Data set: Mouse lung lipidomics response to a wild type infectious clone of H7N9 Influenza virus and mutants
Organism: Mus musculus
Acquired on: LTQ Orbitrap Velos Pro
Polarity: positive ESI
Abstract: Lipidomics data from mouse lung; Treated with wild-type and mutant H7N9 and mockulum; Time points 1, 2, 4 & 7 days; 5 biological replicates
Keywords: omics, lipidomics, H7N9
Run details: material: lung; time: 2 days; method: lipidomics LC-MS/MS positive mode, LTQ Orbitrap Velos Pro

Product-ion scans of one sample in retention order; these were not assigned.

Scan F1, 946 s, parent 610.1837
<peaks>
{285.010, 999}
{355.070, 884}
{221.084, 544}
{149.045, 454}
{299.062, 408}
{184.073, 386}
{281.051, 348}
{239.095, 268}
{400.985, 267}
{266.999, 192}
{344.977, 160}
{418.994, 143}
{167.055, 80}
{415.036, 79}
{222.014, 61}
{225.042, 48}
{147.065, 42}
{268.978, 37}
</peaks>

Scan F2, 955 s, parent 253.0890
<peaks>
{235.220, 999}
{210.944, 667}
{195.007, 513}
{217.178, 295}
{59.083, 257}
{207.231, 174}
{197.111, 166}
{193.032, 153}
{165.168, 106}
{111.115, 85}
{100.104, 76}
{225.283, 57}
{137.071, 50}
{236.137, 46}
{175.081, 44}
{169.030, 43}
{179.037, 43}
{141.111, 42}
</peaks>

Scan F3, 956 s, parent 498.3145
<peaks>
{229.979, 999}
{454.287, 164}
{453.291, 160}
{480.244, 94}
{435.385, 78}
{481.347, 74}
{186.031, 61}
{417.362, 38}
{463.161, 33}
{399.384, 24}
{452.331, 23}
{443.186, 23}
</peaks>

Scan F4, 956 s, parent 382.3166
<peaks>
{103.075, 999}
{382.315, 146}
{184.073, 69}
{314.042, 56}
{272.294, 53}
{181.165, 52}
{159.129, 48}
{136.065, 46}
</peaks>

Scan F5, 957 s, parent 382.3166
<peaks>
{103.037, 999}
{175.079, 574}
{337.225, 334}
{364.349, 251}
{365.361, 131}
{347.354, 58}
{338.234, 40}
{323.374, 35}
{309.276, 31}
{279.118, 27}
{325.073, 26}
{297.212, 25}
{281.151, 22}
{167.165, 21}
{322.308, 20}
</peaks>

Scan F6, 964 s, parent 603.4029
<peaks>
{545.319, 999}
{532.241, 324}
{585.394, 47}
{503.319, 45}
{526.904, 31}
{319.250, 24}
{586.262, 23}
</peaks>

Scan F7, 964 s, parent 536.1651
<peaks>
{299.062, 999}
{281.051, 817}
{149.045, 679}
{344.976, 350}
{415.037, 195}
{167.055, 143}
{221.084, 139}
{359.028, 132}
{326.966, 107}
{184.073, 103}
{223.063, 100}
{225.043, 83}
{341.018, 83}
{239.094, 59}
{147.065, 59}
{104.107, 34}
{355.069, 29}
{283.031, 23}
</peaks>

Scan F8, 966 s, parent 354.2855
<peaks>
{103.101, 999}
{175.082, 654}
{337.249, 326}
{336.289, 115}
{309.230, 66}
{266.990, 24}
</peaks>

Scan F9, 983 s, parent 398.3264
<peaks>
{339.233, 999}
{398.322, 827}
{353.286, 478}
{299.172, 442}
{380.331, 282}
{381.297, 191}
{335.264, 167}
{227.132, 167}
{272.236, 119}
{340.284, 113}
{237.264, 88}
{338.291, 69}
{355.278, 69}
{352.358, 63}
{362.191, 58}
{85.080, 58}
{269.214, 57}
{199.167, 55}
</peaks>

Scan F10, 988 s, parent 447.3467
<peaks>
{289.084, 999}
{431.079, 890}
{141.035, 746}
{391.176, 369}
{307.112, 360}
{429.313, 224}
{85.046, 193}
{353.250, 158}
{149.031, 138}
{430.242, 115}
{288.333, 112}
{389.184, 81}
{305.157, 75}
{384.333, 70}
{402.122, 56}
{431.863, 56}
{335.015, 54}
{387.185, 51}
</peaks>

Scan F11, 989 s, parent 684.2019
<peaks>
{359.028, 999}
{341.018, 734}
{355.070, 635}
{221.084, 361}
{149.045, 288}
{225.043, 280}
{429.089, 244}
{285.009, 235}
{281.051, 166}
{239.094, 154}
{299.062, 144}
{400.984, 131}
{184.073, 114}
{418.994, 71}
{167.055, 61}
{223.063, 51}
{475.005, 44}
{415.035, 39}
</peaks>

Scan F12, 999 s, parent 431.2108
<peaks>
{431.211, 999}
{98.984, 584}
{225.044, 420}
{225.067, 180}
{95.026, 144}
{161.073, 137}
{208.953, 91}
{140.987, 71}
{337.192, 66}
{361.025, 44}
{311.294, 42}
{161.096, 42}
{281.130, 39}
{210.950, 34}
{343.015, 27}
{149.037, 18}
{312.299, 14}
</peaks>
